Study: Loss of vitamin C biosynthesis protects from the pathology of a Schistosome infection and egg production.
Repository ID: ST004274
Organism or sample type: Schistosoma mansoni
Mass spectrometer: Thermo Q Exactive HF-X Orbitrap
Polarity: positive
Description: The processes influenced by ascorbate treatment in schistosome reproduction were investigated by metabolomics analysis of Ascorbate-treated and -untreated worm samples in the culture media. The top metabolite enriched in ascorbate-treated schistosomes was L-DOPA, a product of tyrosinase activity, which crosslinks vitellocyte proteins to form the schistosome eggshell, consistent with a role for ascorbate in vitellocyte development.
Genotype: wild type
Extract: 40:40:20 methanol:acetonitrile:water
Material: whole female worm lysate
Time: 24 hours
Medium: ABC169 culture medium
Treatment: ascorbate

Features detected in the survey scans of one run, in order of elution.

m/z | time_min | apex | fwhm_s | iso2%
176.139 | 6.64 | 1.7e6 | 14 | -
167.048 | 6.64 | 8.1e5 | 13 | -
206.077 | 6.64 | 7.5e5 | 14 | -
199.039 | 6.64 | 3.2e5 | 18 | -
199.001 | 6.64 | 3.0e5 | 16 | -
222.004 | 6.64 | 2.8e5 | 14 | -
230.139 | 6.64 | 2.4e5 | 17 | -
156.042 | 6.64 | 1.6e5 | 11 | -
109.076 | 6.64 | 1.6e5 | 17 | -
160.133 | 6.64 | 1.2e5 | 9 | -
247.003 | 6.64 | 1.0e5 | 11 | -
144.927 | 6.64 | 1.0e5 | 10 | -
137.059 | 6.64 | 9.6e4 | 13 | -
185.059 | 6.64 | 9.5e4 | 13 | -
200.022 | 6.64 | 6.5e4 | 15 | -
94.929 | 6.64 | 6.5e4 | 8 | -
236.149 | 6.64 | 4.8e4 | 5 | -
140.002 | 6.66 | 7.1e5 | 8 | -
95.049 | 6.66 | 4.5e5 | 9 | -
183.061 | 6.66 | 3.7e5 | 21 | -
310.175 | 6.66 | 1.5e5 | 6 | -
225.071 | 6.66 | 1.3e5 | 17 | -
144.101 | 6.66 | 1.1e5 | 19 | -
158.012 | 6.66 | 8.4e4 | 17 | -
96.064 | 6.66 | 5.7e4 | 8 | -
223.107 | 6.66 | 4.8e4 | 7 | -
119.049 | 6.68 | 1.1e6 | 9 | -
116.068 | 6.68 | 5.9e5 | 6 | -
111.055 | 6.68 | 1.4e5 | 33 | -
200.996 | 6.68 | 1.3e5 | 14 | -
195.122 | 6.68 | 9.5e4 | 10 | -
203.052 | 6.68 | 5.8e4 | 7 | -
91.054 | 6.70 | 1.7e6 | 9 | -
147.044 | 6.70 | 5.8e5 | 9 | -
261.143 | 6.70 | 1.8e5 | 13 | -
195.087 | 6.70 | 1.3e5 | 10 | -
114.893 | 6.70 | 1.1e5 | 17 | -
118.081 | 6.70 | 1.0e5 | 18 | -
182.073 | 6.70 | 8.2e4 | 6 | -
94.065 | 6.70 | 8.1e4 | 11 | -
182.096 | 6.70 | 8.0e4 | 5 | -
103.039 | 6.70 | 5.1e4 | 8 | -
79.990 | 6.72 | 5.0e5 | 25 | -
96.922 | 6.72 | 3.6e5 | 23 | -
182.086 | 6.72 | 2.6e5 | 10 | -
121.039 | 6.72 | 2.0e5 | 6 | -
103.054 | 6.72 | 1.4e5 | 9 | -
242.018 | 6.72 | 1.3e5 | 10 | -
280.048 | 6.72 | 7.3e4 | 9 | -
87.092 | 6.72 | 6.8e4 | 13 | -
105.042 | 6.74 | 3.1e5 | 32 | -
226.044 | 6.74 | 3.0e5 | 9 | -
166.053 | 6.74 | 2.8e5 | 5 | -
121.064 | 6.74 | 2.2e5 | 21 | -
227.113 | 6.74 | 2.2e5 | 8 | -
295.128 | 6.74 | 5.0e4 | 7 | -
244.093 | 6.78 | 3.1e5 | 7 | -
244.128 | 6.78 | 2.3e5 | 7 | -
118.096 | 6.78 | 1.4e5 | 7 | -
112.050 | 6.78 | 1.3e5 | 10 | -
195.031 | 6.78 | 1.1e5 | 18 | -
167.081 | 6.78 | 7.4e4 | 10 | -
836.612 | 6.78 | 6.4e4 | 15 | -
124.087 | 6.79 | 3.6e5 | 10 | -
118.110 | 6.79 | 3.6e5 | 17 | -
162.076 | 6.79 | 1.5e5 | 15 | -
120.090 | 6.79 | 1.5e5 | 10 | -
146.128 | 6.79 | 1.3e5 | 11 | -
146.980 | 6.79 | 8.4e4 | 13 | -
203.102 | 6.79 | 6.2e4 | 5 | -
212.100 | 6.79 | 4.4e4 | 7 | -
104.087 | 6.81 | 1.7e6 | 11 | -
116.047 | 6.81 | 3.6e5 | 13 | -
80.948 | 6.81 | 3.4e5 | 35 | -
194.128 | 6.81 | 1.2e5 | 18 | -
118.089 | 6.83 | 1.1e6 | 15 | -
118.089 | 6.83 | 7.7e5 | 5 | -
170.092 | 6.83 | 4.2e5 | 10 | -
82.945 | 6.83 | 1.5e5 | 16 | -
419.314 | 6.83 | 1.3e5 | 13 | -
98.919 | 6.83 | 1.1e5 | 23 | -
378.132 | 6.87 | 3.0e5 | 7 | -
147.076 | 6.87 | 1.6e5 | 10 | -
130.086 | 6.87 | 1.2e5 | 30 | -
502.372 | 6.87 | 1.2e5 | 18 | -
248.123 | 6.87 | 1.2e5 | 6 | -
257.123 | 6.87 | 1.1e5 | 18 | -
258.117 | 6.87 | 7.5e4 | 9 | -
106.086 | 6.89 | 2.1e5 | 18 | -
218.113 | 6.89 | 1.9e5 | 7 | -
345.223 | 6.89 | 1.8e5 | 13 | -
101.071 | 6.89 | 1.4e5 | 11 | -
169.133 | 6.89 | 7.9e4 | 21 | -
111.044 | 6.89 | 7.7e4 | 9 | -
82.065 | 6.89 | 6.8e4 | 18 | -
127.050 | 6.93 | 1.2e6 | 6 | -
104.126 | 6.93 | 1.2e6 | 5 | -
205.068 | 6.93 | 4.0e5 | 13 | -
81.045 | 6.93 | 3.1e5 | 16 | -
112.895 | 6.93 | 3.0e5 | 15 | -
99.055 | 6.93 | 2.7e5 | 9 | -
207.097 | 6.93 | 2.6e5 | 7 | -
213.123 | 6.93 | 1.7e5 | 8 | -
187.126 | 6.93 | 1.7e5 | 13 | -
194.102 | 6.93 | 1.4e5 | 13 | -
77.875 | 6.93 | 8.3e4 | 13 | -
104.088 | 6.95 | 1.5e6 | 6 | -
105.104 | 6.95 | 4.9e5 | 9 | -
116.093 | 6.95 | 4.7e5 | 7 | -
230.113 | 6.95 | 3.0e5 | 8 | -
149.023 | 6.95 | 2.8e5 | 14 | -
84.081 | 6.95 | 2.6e5 | 13 | -
175.107 | 6.95 | 2.5e5 | 10 | -
182.032 | 6.95 | 9.1e4 | 7 | -
177.086 | 6.97 | 2.2e5 | 9 | -
190.107 | 6.97 | 1.1e5 | 16 | -
783.569 | 6.99 | 1.4e5 | 11 | -
247.057 | 6.99 | 1.2e5 | 6 | -
343.160 | 7.00 | 2.0e5 | 6 | -
105.104 | 7.02 | 7.2e5 | 8 | -
104.099 | 7.02 | 6.9e5 | 14 | -
223.063 | 7.02 | 2.5e5 | 25 | -
157.097 | 7.02 | 1.5e5 | 8 | -
104.400 | 7.02 | 1.2e5 | 13 | -
145.133 | 7.02 | 1.2e5 | 7 | -
77.841 | 7.02 | 9.1e4 | 13 | -
344.090 | 7.04 | 5.8e5 | 9 | -
243.108 | 7.04 | 4.2e5 | 10 | -
385.127 | 7.04 | 3.4e5 | 8 | -
188.035 | 7.04 | 3.0e5 | 8 | -
156.076 | 7.04 | 1.4e5 | 10 | -
250.050 | 7.06 | 2.2e6 | 10 | -
338.181 | 7.06 | 9.9e5 | 9 | -
447.115 | 7.06 | 1.6e5 | 15 | -
148.113 | 7.08 | 4.4e5 | 30 | -
203.052 | 7.08 | 2.2e5 | 10 | -
198.089 | 7.08 | 2.2e5 | 7 | -
263.073 | 7.08 | 1.9e5 | 6 | -
103.236 | 7.08 | 1.7e5 | 15 | -
123.084 | 7.08 | 1.5e5 | 14 | -
538.172 | 7.08 | 1.4e5 | 5 | -
234.076 | 7.10 | 1.3e6 | 14 | -
270.119 | 7.10 | 2.4e5 | 13 | -
313.142 | 7.10 | 1.7e5 | 16 | -
252.049 | 7.10 | 1.5e5 | 9 | -
261.144 | 7.12 | 4.5e5 | 15 | -
274.186 | 7.12 | 3.3e5 | 15 | -
77.864 | 7.12 | 1.2e5 | 10 | -
490.123 | 7.14 | 1.8e5 | 8 | -
103.816 | 7.14 | 1.6e5 | 11 | -
372.100 | 7.14 | 1.5e5 | 21 | -
133.060 | 7.16 | 2.0e5 | 8 | -
183.061 | 7.16 | 1.5e5 | 14 | -
136.021 | 7.16 | 1.4e5 | 21 | -
246.180 | 7.17 | 5.1e5 | 23 | -
507.152 | 7.17 | 4.1e5 | 11 | -
286.139 | 7.17 | 3.6e5 | 11 | -
401.157 | 7.17 | 3.2e5 | 9 | -
463.145 | 7.17 | 2.7e5 | 16 | -
162.075 | 7.17 | 1.9e5 | 9 | -
97.039 | 7.17 | 1.4e5 | 6 | -
86.060 | 7.19 | 1.3e6 | 19 | -
116.073 | 7.19 | 3.4e5 | 16 | -
247.139 | 7.19 | 2.4e5 | 8 | -
811.602 | 7.19 | 1.5e5 | 11 | -
103.828 | 7.21 | 3.8e5 | 17 | -
104.387 | 7.21 | 3.8e5 | 18 | -
252.144 | 7.21 | 3.6e5 | 11 | -
280.179 | 7.21 | 2.1e5 | 7 | -
147.117 | 7.21 | 1.8e5 | 21 | -
76.039 | 7.23 | 2.1e5 | 26 | -
258.188 | 7.25 | 1.7e6 | 8 | -
114.055 | 7.25 | 6.4e5 | 26 | -
111.055 | 7.25 | 2.6e5 | 15 | -
260.171 | 7.27 | 1.1e6 | 15 | -
282.096 | 7.27 | 5.9e5 | 16 | -
400.038 | 7.27 | 3.7e5 | 16 | -
116.107 | 7.27 | 3.0e5 | 16 | -
86.096 | 7.29 | 1.5e6 | 17 | -
247.128 | 7.29 | 8.3e5 | 12 | -
114.066 | 7.29 | 3.9e5 | 6 | -
214.090 | 7.29 | 3.0e5 | 10 | -
258.140 | 7.31 | 7.4e5 | 3 | -
469.196 | 7.31 | 6.9e5 | 15 | -
190.107 | 7.31 | 3.6e5 | 5 | -
77.819 | 7.31 | 2.9e5 | 20 | -
225.411 | 7.33 | 8.6e5 | 16 | -
545.179 | 7.33 | 7.2e5 | 10 | -
257.021 | 7.33 | 4.8e5 | 15 | -
269.094 | 7.33 | 4.1e5 | 7 | -
794.296 | 7.35 | 1.5e6 | 7 | -
361.086 | 7.35 | 8.4e5 | 15 | -
389.178 | 7.35 | 7.6e5 | 19 | -
595.151 | 7.35 | 6.5e5 | 18 | -
236.992 | 7.35 | 5.4e5 | 10 | -
429.087 | 7.35 | 4.9e5 | 9 | -
77.808 | 7.35 | 3.5e5 | 22 | -
781.855 | 7.35 | 2.4e5 | 17 | -
523.197 | 7.36 | 8.7e5 | 9 | -
344.089 | 7.36 | 4.5e5 | 7 | -
